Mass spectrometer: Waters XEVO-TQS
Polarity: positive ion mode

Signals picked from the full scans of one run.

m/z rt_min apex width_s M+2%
123.183 9.62 6.8e6 14 -
123.247 9.62 6.6e6 11 -
135.351 9.64 7.0e6 49 -
133.365 9.64 6.9e6 11 -
277.705 9.64 6.4e6 7 -
134.646 9.64 5.8e6 14 -
91.097 9.64 5.6e6 12 -
293.521 9.66 6.5e6 10 -
70.283 9.66 6.4e6 6 -
122.735 9.66 6.4e6 6 -
112.296 9.66 6.2e6 16 -
179.282 9.66 6.2e6 10 -
778.191 9.67 7.8e6 23 -
631.839 9.67 7.3e6 20 -
122.991 9.67 6.9e6 15 -
512.435 9.69 7.3e6 19 -
120.813 9.69 6.8e6 11 -
70.603 9.69 6.7e6 29 -
215.335 9.69 6.4e6 8 -
138.873 9.69 6.4e6 5 -
441.174 9.69 6.3e6 9 -
120.749 9.69 6.2e6 8 -
718.652 9.71 7.3e6 17 -
150.913 9.71 6.9e6 19 -
530.426 9.71 6.6e6 32 -
125.360 9.71 5.7e6 6 -
108.709 9.72 7.2e6 15 -
134.774 9.72 6.5e6 19 -
512.371 9.74 6.9e6 9 -
512.243 9.74 6.3e6 17 -
121.198 9.76 7.3e6 12 -
718.460 9.76 7.0e6 20 -
57.154 9.77 7.6e6 20 -
178.962 9.77 7.6e6 10 -
80.722 9.77 7.4e6 13 -
215.207 9.77 5.7e6 10 -
718.332 9.79 7.4e6 21 -
151.041 9.79 5.9e6 15 -
178.898 9.81 7.3e6 5 -
112.040 9.81 6.8e6 6 -
57.025 9.81 6.6e6 13 -
121.262 9.81 6.5e6 15 -
107.044 9.81 6.4e6 15 -
111.911 9.81 6.1e6 9 -
97.053 9.83 7.5e6 6 -
294.866 9.83 5.8e6 5 -
512.307 9.84 7.9e6 7 -
586.447 9.84 6.5e6 10 -
139.193 9.84 6.1e6 16 -
94.684 9.86 7.1e6 16 -
177.041 9.86 6.8e6 9 -
530.106 9.86 6.2e6 11 -
57.218 9.86 6.0e6 8 -
530.042 9.86 5.6e6 6 -
112.104 9.88 6.6e6 9 -
393.153 9.88 5.6e6 6 -
718.268 9.89 7.6e6 21 -
178.770 9.89 7.5e6 13 -
96.797 9.91 6.7e6 7 -
295.186 9.91 6.5e6 8 -
